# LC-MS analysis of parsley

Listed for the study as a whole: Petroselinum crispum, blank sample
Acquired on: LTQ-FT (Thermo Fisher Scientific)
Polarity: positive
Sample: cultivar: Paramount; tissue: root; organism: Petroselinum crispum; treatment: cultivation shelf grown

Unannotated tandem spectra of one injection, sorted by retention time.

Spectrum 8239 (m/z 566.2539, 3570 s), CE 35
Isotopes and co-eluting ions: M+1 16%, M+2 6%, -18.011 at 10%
548.1693;100,419.2465;59,271.0801;32,433.1450;16,388.3478;16,401.2665;11,437.2630;10,272.1419;9,434.2080;7,491.2675;7,473.1827;7,506.4136;4,274.1661;4,557.1644;4,530.4724;3,549.6526;3,291.1507;3,259.2704;2

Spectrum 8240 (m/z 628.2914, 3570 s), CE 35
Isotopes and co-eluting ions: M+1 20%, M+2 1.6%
596.2288;100,610.2939;4,467.2232;3,563.8817;2

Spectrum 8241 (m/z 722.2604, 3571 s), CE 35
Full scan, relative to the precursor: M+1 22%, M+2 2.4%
466.3907;100,662.4578;76,546.3234;55,318.2896;52,647.3112;30,704.3910;28,694.3868;24,593.3377;22,402.3289;14,676.4488;13,678.4717;12,418.3082;10,448.3193;8,290.3296;8,406.3859;7,658.3176;6,601.3001;6,619.2967;6

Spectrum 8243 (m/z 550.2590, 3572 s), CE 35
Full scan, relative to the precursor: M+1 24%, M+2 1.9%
372.3376;100,475.3388;3

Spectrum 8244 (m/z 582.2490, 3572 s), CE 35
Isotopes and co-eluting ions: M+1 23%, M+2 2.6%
435.1594;100,564.3268;65,538.4095;46,453.2967;45,563.5931;27,507.3835;26,306.1248;25,324.1931;22,275.1983;13,299.1268;13,308.1082;8,520.3715;7,417.4690;7,545.3768;6,565.3200;5,416.7944;5,546.3500;5,489.3420;4

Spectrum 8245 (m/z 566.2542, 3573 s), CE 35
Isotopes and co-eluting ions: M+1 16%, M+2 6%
548.2155;100,419.2766;55,271.0771;29,433.1113;22,388.2651;19,491.3983;14,437.1998;14,401.2763;11,272.1375;10,434.1724;8,436.4642;8,473.3031;7,506.4016;5,530.4586;4,259.2906;4,274.1109;4,308.0880;3,557.7949;3

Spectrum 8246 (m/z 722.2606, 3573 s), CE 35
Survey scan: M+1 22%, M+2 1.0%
466.2801;100,662.3915;76,546.3937;67,318.2204;42,647.2335;34,694.3742;22,402.2148;20,676.4177;19,593.3293;18,704.4826;16,406.2884;15,619.3823;13,703.6215;12,448.3798;11,574.4409;10,418.4484;10,601.2722;8,290.1360;7

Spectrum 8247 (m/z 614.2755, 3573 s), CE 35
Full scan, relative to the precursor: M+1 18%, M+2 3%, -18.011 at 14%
596.3591;100,595.4903;44,467.3242;33,485.2494;18,564.3123;10,357.2088;8,582.4479;7,539.3024;6,454.2484;6,486.3066;5,435.2700;4,468.3047;3,597.3046;3,325.1310;3,453.2348;3

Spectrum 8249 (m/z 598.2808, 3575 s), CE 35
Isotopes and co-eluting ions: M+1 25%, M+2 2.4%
580.2140;100,451.2927;29,291.2367;19,548.3517;9,566.3480;8,469.3605;7,419.3416;6,505.2975;3,523.2925;3,562.3524;3,433.4167;3,468.6668;3,273.2220;3

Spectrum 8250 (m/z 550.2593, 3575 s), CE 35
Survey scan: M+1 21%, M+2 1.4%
372.3339;100,475.3237;2

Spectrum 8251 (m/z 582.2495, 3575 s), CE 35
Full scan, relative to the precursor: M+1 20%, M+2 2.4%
435.3418;100,564.3030;100,453.2657;67,538.4338;55,323.9849;42,306.0882;35,299.2296;32,507.2740;31,563.5303;30,275.1736;24,434.3884;22,308.0806;13,417.3065;9,573.2203;8,177.0313;8,257.1262;7,565.1746;7,537.3968;7

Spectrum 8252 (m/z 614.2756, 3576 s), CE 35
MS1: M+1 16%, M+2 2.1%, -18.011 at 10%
596.4367;100,595.5166;40,467.2658;36,485.2824;20,564.3240;10,357.1851;7,582.2611;7,539.2608;5,454.2890;5,486.3057;4,435.3638;3,339.2305;2,382.2291;2

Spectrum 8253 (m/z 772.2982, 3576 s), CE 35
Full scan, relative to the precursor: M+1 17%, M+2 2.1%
643.2664;100,625.3685;70,754.3539;48,499.1893;40,740.3814;38,293.2443;32,697.4382;30,642.3699;26,624.4177;24,696.7867;14,739.7125;11,274.1804;10,736.0923;10,753.6027;9,611.2615;8,265.1662;7,718.4338;7,722.1454;7

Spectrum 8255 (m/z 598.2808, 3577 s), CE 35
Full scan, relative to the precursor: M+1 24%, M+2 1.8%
580.2507;100,291.2368;40,451.3581;28,566.4442;14,469.2821;11,548.3326;10,419.3531;7,505.2318;5,562.2946;5,523.4738;4,273.2656;4,565.6697;3,433.3372;3,348.3548;2

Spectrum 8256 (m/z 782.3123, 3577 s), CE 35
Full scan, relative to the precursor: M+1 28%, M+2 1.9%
635.3548;100,653.3155;100,578.3052;28,707.3593;26,560.2604;14,764.4304;8,636.3981;4,550.4119;4,689.3559;3

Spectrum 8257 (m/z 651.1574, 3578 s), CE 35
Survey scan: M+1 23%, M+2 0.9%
271.0867;100,519.1563;62,565.1397;6,433.1887;5,475.1298;3,632.2794;3

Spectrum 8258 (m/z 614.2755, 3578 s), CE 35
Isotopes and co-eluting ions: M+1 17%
596.3474;100,467.3190;48,595.5336;44,485.1895;21,564.2822;10,582.3326;4,539.4042;4,454.3032;4,486.2238;3,435.2786;3,357.1606;3

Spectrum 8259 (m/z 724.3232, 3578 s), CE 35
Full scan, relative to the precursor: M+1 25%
708.3753;100,579.2750;51,597.3345;16,596.3671;11,418.4286;7,417.2934;6,651.4654;6,633.3559;4,548.4521;3,401.3491;3

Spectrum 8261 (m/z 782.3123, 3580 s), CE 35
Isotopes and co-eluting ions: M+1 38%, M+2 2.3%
635.3763;100,653.2938;98,578.2440;26,707.3170;23,560.3393;12,764.4094;7,550.4228;4,636.3008;3,689.3105;3

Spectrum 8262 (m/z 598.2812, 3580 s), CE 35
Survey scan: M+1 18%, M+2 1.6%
580.4061;100,291.2387;65,451.3774;35,566.3508;25,469.2136;16,579.7510;12,419.3814;9,548.3109;8,437.3078;6,273.2598;5,523.4761;5,505.2734;4,562.4631;4,433.3839;4,277.2956;4,323.3001;3

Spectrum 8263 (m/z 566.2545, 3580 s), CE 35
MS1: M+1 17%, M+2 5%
439.2858;100,421.3073;37,549.2346;35,261.2010;31,550.2773;22,493.3518;20,438.6601;17,257.1333;9,420.3471;8,505.2290;7,308.0844;6,179.0040;5,389.3172;3,506.3005;3,474.3248;3,215.1901;2,419.4442;2,492.2834;2

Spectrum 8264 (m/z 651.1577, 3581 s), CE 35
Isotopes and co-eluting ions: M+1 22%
271.0853;100,519.2263;65,433.1176;6,565.1573;6,475.1877;5,632.4366;3,403.2510;3

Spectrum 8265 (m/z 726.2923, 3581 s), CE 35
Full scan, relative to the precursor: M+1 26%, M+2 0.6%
708.3247;100,579.2744;55,597.3868;16,596.2778;11,707.7017;9,418.3395;8,633.4013;5,401.2099;5,651.3798;4,548.4741;4,417.2437;4,562.2050;3,476.2598;3,595.2900;2

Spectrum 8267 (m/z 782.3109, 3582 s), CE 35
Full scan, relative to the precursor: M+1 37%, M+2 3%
635.3494;100,653.3365;95,578.2838;27,707.3152;24,560.2921;12,764.3885;8,550.4084;3,636.3295;3,689.2576;3

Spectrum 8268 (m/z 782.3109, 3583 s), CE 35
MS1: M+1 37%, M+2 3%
653.2819;100,635.3720;87,636.3469;26,707.2809;24,578.2708;22,654.3367;22,560.3167;9,764.3555;7,708.3204;6,579.3074;5,561.3222;4,550.4111;3,689.2759;3

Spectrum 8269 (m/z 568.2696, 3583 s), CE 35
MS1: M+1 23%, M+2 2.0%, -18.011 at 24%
439.2410;100,421.2973;33,549.2216;28,261.1189;26,493.4281;21,550.2657;16,505.1621;6,179.0290;5,257.1372;5,308.1803;4,420.1887;4,492.2424;3,422.2366;2,389.3517;2

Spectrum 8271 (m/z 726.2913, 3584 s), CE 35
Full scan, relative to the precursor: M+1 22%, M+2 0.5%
708.3698;100,579.3354;60,596.3885;20,707.6968;18,597.2957;17,418.3364;9,417.2261;7,633.3792;6,595.5963;5,651.4071;4,401.3539;4,562.3426;4,367.3654;3,548.4426;3,476.3670;3,578.2206;3

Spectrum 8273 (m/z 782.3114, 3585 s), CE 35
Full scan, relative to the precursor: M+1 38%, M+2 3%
653.3021;100,635.3953;89,636.3602;27,707.3214;23,578.2800;23,654.3116;21,560.3102;9,764.3389;8,708.3035;7,579.2712;6,561.4012;4,550.3969;3,689.2651;3,765.4401;3

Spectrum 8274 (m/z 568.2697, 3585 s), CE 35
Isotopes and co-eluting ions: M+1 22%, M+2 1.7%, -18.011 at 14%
439.2024;100,421.2899;38,549.2761;29,493.2390;25,261.1467;23,550.2932;18,257.1701;7,420.3751;6,179.0102;6,308.2155;5,505.2696;4,474.2581;3,422.2336;3

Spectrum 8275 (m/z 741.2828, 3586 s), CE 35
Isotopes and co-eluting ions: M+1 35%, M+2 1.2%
594.3503;100,723.3851;87,611.3074;74,722.2558;57,593.3236;44,612.3737;43,565.2780;25,665.3251;22,433.2372;13,570.2350;13,704.3180;10,566.4174;10,341.2694;9,666.3820;8,508.1658;5,647.2675;5,521.2581;4,705.3965;4

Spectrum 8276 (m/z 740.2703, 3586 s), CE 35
611.3411;100,722.2853;60,593.4363;46,565.2913;32,665.4443;29,592.8339;23,610.4239;18,433.3570;16,721.5242;15,704.4133;14,570.3344;14,341.2618;13,647.2383;11,508.1554;7,664.8307;6,566.4534;6,564.4831;5,432.7059;5

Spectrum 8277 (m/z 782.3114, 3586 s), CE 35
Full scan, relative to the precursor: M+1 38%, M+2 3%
654.3206;100,636.3755;84,637.3589;44,655.3029;43,635.5417;23,653.3474;21,708.3970;19,579.2801;17,709.3232;12,580.2719;10,765.3633;10,578.4189;7,561.3378;7,707.7847;6,562.3958;6,766.4742;4,638.3541;2

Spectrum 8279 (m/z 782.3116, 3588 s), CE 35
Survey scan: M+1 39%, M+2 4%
653.2946;100,635.3828;86,636.4040;27,654.3047;25,707.3291;24,578.2571;23,560.3297;9,764.3791;9,708.4280;7,579.3059;6,561.4574;4,765.3352;3,550.4188;3,689.2735;2

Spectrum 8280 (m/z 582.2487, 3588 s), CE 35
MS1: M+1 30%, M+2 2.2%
453.2032;100,564.3013;91,435.2857;84,507.3372;35,417.2868;22,565.2867;20,436.2935;20,311.1010;18,191.0687;18,257.1603;17,454.2924;16,365.1139;15,245.0854;13,332.3121;13,229.0976;12,275.2466;12,489.2875;12,291.2437;12

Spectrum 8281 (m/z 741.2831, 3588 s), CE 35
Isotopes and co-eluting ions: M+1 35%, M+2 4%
594.3330;100,723.3400;94,611.2706;77,722.2392;75,593.3319;46,612.3521;43,565.3194;24,665.2944;22,433.2522;18,566.4267;14,704.2437;13,570.2636;13,666.3569;8,508.2791;6,647.2498;6,705.3548;6,434.2649;4,571.3443;4

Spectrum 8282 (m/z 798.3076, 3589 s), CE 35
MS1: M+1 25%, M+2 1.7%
669.3304;100,651.3466;61,668.3957;21,780.4198;20,594.2645;19,723.3011;16,576.2859;12,650.6386;5,593.6293;5,566.3687;5,667.5329;5,753.3179;4,779.3905;3,259.2298;3,592.8259;3,705.3706;2,722.1890;2

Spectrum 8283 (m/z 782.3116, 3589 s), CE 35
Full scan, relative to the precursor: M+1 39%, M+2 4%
654.3469;100,636.4116;87,637.3760;52,655.2769;48,653.4376;25,708.3598;24,635.5072;22,579.2980;21,765.3534;15,709.4018;14,580.2812;11,561.3582;10,578.4404;8,562.3611;8,766.3229;6,560.4678;5,690.3942;4,707.6216;4

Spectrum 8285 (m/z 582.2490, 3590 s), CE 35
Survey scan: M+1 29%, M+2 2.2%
453.2169;100,435.2720;81,564.2533;81,507.2768;34,417.2807;21,311.2030;18,191.0450;17,565.3594;17,436.2363;16,257.2587;16,365.1625;15,291.2181;14,245.1826;13,454.2106;13,229.0341;12,275.2703;11,489.2438;11,309.2087;11

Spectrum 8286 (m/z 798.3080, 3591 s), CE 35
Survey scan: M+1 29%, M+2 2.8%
669.3292;100,651.3981;40,668.4842;18,594.3762;17,723.3878;13,780.4443;12,593.6808;8,576.2067;8,566.4470;4,705.4267;2,577.3228;2,779.5996;2

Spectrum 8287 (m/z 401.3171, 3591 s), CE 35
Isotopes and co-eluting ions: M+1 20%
176.0231;100,342.3180;22,174.0375;13,300.2713;9,188.1254;8,272.3421;6,190.1534;3

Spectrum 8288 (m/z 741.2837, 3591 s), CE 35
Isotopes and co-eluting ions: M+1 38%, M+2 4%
594.3382;100,723.2989;87,611.2620;80,722.2283;60,593.2696;41,612.2525;37,565.2737;33,665.3647;22,566.3350;21,433.2475;15,704.2894;12,666.4051;7,570.3709;7,647.2045;6,508.2950;5,705.2776;4,273.1958;3,434.2155;3

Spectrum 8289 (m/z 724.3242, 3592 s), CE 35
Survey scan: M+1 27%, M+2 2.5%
417.2521;100,595.3175;34,706.3989;27,594.3394;22,705.3702;14,577.4799;8,538.4529;7,467.3684;6,308.1604;5,400.4528;5,449.3141;4,649.2731;4,322.1878;4,415.0956;4,648.4708;3,663.5297;3,668.7679;3,547.3855;3

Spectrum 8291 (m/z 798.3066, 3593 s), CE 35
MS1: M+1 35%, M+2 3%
669.3462;100,651.2993;29,668.7032;21,594.2939;21,723.2507;12,780.2944;11,576.2085;5,566.3584;4,593.5479;3,453.4096;2

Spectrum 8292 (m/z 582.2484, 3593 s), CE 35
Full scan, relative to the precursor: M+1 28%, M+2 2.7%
453.1830;100,435.2939;84,564.2653;80,507.3126;35,417.2965;22,311.1398;20,190.9849;17,257.2652;15,365.1573;14,291.1849;13,245.1205;13,229.0512;12,332.2199;12,489.2633;12,565.3222;12,350.2244;11,436.3182;11,454.2943;11

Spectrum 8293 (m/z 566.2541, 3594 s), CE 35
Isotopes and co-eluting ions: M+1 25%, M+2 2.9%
548.2143;100,419.2155;21,271.1611;13,549.4032;9,433.1790;8,437.3171;6,436.4146;5,473.2885;5,520.3951;5,388.4370;4,491.3591;4,420.1945;3,272.1122;3,530.3674;2,434.1378;2,401.3817;2

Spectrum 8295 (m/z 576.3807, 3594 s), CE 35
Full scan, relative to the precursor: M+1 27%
305.1730;100,400.3561;59,176.9977;39,248.1458;22,331.2728;15,329.2932;15,312.3524;12,558.3655;8,245.8439;5,426.4451;5,272.2979;5,388.3580;4,298.3722;4,286.3515;2

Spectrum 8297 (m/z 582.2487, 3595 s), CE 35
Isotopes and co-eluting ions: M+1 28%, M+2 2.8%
453.1951;100,435.2714;87,564.2147;85,507.2698;41,417.2756;28,311.1897;23,191.0647;20,245.0813;17,291.1958;14,257.2274;14,365.1639;13,332.1642;13,229.1227;13,309.2475;12,489.2264;12,360.1923;11,378.3315;10,275.2253;10

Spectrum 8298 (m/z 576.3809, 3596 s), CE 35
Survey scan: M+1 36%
305.2043;100,400.4916;55,177.0584;41,248.1972;23,331.3851;15,312.3447;13,558.5256;8,426.3109;6,245.9645;5,388.3019;5,272.3270;4,383.3994;3,286.2438;2,311.3231;2

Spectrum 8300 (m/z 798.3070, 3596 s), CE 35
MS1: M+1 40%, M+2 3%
669.3654;100,670.3815;24,594.2722;18,651.3642;15,723.3246;10,780.3724;6,595.3004;5,652.3437;4,724.4139;3,566.3854;2,781.3986;2

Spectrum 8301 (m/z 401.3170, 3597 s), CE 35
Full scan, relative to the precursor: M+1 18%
176.0061;100,342.2706;24,173.9877;12,188.1156;9,300.2613;8,272.3339;4,383.1712;3,190.1144;3

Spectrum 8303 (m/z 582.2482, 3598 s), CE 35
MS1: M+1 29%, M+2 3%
453.1603;100,435.2764;98,564.2873;80,507.3481;41,311.0835;24,417.3360;23,190.9687;18,332.2487;18,257.1842;16,489.3404;15,291.2288;15,245.1317;14,378.2213;14,309.2352;13,563.6597;12,365.0623;12,350.2499;11,275.1948;10

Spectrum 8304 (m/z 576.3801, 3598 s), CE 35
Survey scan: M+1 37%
305.2124;100,400.4714;53,177.0513;40,248.2389;20,329.3542;14,312.3420;12,558.4981;8,313.3193;6,388.3254;6,426.4715;5,246.0733;4,298.2762;3,303.2888;3,383.4413;3,286.3183;2

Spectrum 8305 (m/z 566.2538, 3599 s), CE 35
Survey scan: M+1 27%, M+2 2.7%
548.2961;100,419.2446;18,436.3085;17,547.6152;16,271.1616;15,549.3585;14,520.3541;10,437.3586;8,433.1330;8,490.3048;4,388.3636;4,435.2416;3,530.3963;3,521.4066;3,491.3674;3,272.0742;3,420.3276;2,401.2423;2

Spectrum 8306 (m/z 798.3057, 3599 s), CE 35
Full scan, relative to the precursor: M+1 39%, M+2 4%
669.3118;100,670.2961;23,594.2766;18,651.3710;12,723.2939;10,780.3723;6,595.3547;4,652.3591;4,566.3729;3,724.3682;2

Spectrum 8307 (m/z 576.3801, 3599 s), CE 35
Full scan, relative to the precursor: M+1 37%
305.2010;100,400.3899;51,177.0187;39,248.1273;21,306.3237;17,329.3187;14,331.3438;13,401.4225;11,312.3122;11,245.8847;6,558.4894;6,313.3056;6,426.4102;5,388.2936;4,298.3199;4,178.0393;4,383.4283;3,272.2918;3

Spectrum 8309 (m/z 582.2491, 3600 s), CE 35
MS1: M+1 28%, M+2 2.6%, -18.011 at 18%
435.2693;100,453.1799;86,564.3865;60,507.3691;36,311.1431;20,417.3209;20,563.7637;18,191.0670;14,332.2194;13,291.2250;13,229.1751;12,365.0499;12,378.2697;11,309.2766;11,350.2684;11,489.2156;11,245.1266;10,257.2557;10

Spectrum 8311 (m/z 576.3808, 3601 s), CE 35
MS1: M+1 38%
305.2068;100,400.4056;49,176.9678;41,248.1667;20,306.2379;15,401.3835;14,331.3345;12,312.3096;10,313.3697;7,558.4841;6,245.9031;5,272.2546;5,426.3752;5,298.3676;4,178.0496;4,332.3796;3,388.3649;3,559.5267;3

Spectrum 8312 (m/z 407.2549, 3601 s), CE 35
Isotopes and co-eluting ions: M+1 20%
158.9581;100,389.2915;67,243.1542;41,129.9826;32,141.9745;17,231.1509;17,388.6721;11,213.0986;11,362.3851;6,245.2054;4,390.4262;3,372.4328;2,278.2087;2

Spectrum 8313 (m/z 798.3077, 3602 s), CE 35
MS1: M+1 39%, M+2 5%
669.2861;100,670.3193;24,594.2933;17,651.3848;12,723.3283;11,780.3104;6,595.2991;4,652.3267;4,724.3346;3,566.3703;2,781.4585;2

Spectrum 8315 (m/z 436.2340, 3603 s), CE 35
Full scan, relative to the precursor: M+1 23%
418.3177;100,318.1895;46,290.1945;34,417.5004;14,217.2130;8,300.3189;7,306.2226;6,335.2260;4,262.2878;4,296.1430;4,189.0608;3,272.3301;3,400.3603;3

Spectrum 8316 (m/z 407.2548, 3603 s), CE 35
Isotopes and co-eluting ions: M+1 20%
158.9804;100,389.1866;66,243.1472;46,129.9172;32,142.0180;15,231.2062;15,213.0073;8,397.8367;3,372.3122;2,362.4474;2,259.2734;2,390.4080;2,245.2316;2

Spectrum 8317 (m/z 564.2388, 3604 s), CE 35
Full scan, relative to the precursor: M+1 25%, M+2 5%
435.2724;100,489.2378;24,546.3330;11,417.2778;5,289.2444;5,343.2274;4,547.2606;4,332.2693;3,418.2361;2

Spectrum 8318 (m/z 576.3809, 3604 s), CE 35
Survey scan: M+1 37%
305.2106;100,400.3669;50,177.0067;43,248.1128;20,306.2956;16,329.3571;14,401.4142;13,312.3337;11,331.3599;10,558.5407;7,313.3429;7,245.9131;5,388.3754;5,426.4280;4,298.2544;4,272.2158;3,178.0835;3,303.2996;3

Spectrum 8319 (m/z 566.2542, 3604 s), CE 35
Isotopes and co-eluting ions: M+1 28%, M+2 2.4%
548.2487;100,437.2949;18,549.2962;18,419.2459;9,491.2191;6,388.3268;4,436.3157;4,420.3684;3,521.4833;3,435.2843;3,473.2762;3,320.2202;2,438.3630;2

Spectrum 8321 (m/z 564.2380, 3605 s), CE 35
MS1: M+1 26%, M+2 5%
435.2423;100,489.2789;25,546.2845;12,417.3115;6,289.1179;5,343.2635;5,547.2640;4,332.2504;3,418.3497;2

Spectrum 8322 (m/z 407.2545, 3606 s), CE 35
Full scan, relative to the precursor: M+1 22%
158.9171;100,389.3975;74,243.1120;44,129.9343;29,141.9881;14,231.1245;14,212.9858;9,372.2333;4,245.1944;3,390.3242;3,259.2444;3,362.3272;2

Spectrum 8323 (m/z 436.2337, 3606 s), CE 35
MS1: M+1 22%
418.2999;100,318.1898;44,290.1539;29,417.3246;18,217.2107;7,306.2148;7,300.2506;4,296.1652;4,335.1710;4,262.3145;3,272.2991;3,189.1826;3,288.1524;3,400.2886;3,362.8217;2

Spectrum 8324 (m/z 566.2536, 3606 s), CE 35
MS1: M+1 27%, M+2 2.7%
548.2476;100,437.2952;20,549.2858;14,419.2340;9,491.3223;6,436.4506;5,388.3035;3,438.3535;3,320.1175;2,420.3683;2,435.2653;2

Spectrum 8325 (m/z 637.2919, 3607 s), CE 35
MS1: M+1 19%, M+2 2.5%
619.2895;100,490.2687;68,472.3138;44,473.3534;21,404.3171;14,491.3663;13,216.0816;13,345.1680;11,199.1008;9,232.9887;8,316.2687;7,575.4697;7,250.2092;7,455.3488;5,601.3229;4,508.4766;4,286.1743;3,344.2867;3

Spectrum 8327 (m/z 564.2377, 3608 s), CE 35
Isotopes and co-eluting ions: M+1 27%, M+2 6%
435.2811;100,489.2400;24,546.2646;12,289.1568;5,417.2907;5,343.1634;5,547.2742;4,332.2274;3

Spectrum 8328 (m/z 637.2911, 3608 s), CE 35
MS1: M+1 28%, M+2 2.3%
619.3144;100,490.2734;71,472.2754;49,473.2745;20,216.1216;13,404.3810;13,491.3536;12,316.2926;9,250.1636;8,345.3065;7,199.0699;7,233.1174;7,575.4436;5,508.2678;5,455.4705;4,601.1779;4,318.3336;3,286.1935;3

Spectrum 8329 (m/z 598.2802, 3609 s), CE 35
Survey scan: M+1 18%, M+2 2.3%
580.3487;100,566.3115;45,451.3101;36,548.2488;24,419.2387;19,565.6133;9,469.3960;5,505.3109;4,273.1602;4,523.4045;4,473.3340;3,241.2205;2,325.2915;2

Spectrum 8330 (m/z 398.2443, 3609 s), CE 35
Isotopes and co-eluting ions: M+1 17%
352.2874;100,307.3040;13,354.3405;10,337.3807;3,353.2744;2

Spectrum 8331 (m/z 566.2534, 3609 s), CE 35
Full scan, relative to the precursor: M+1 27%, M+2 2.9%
548.2371;100,437.2805;25,549.3823;12,419.3258;8,491.3885;7,436.2455;5,388.2748;3,438.3755;3,420.2769;2,320.1871;2,435.2324;2
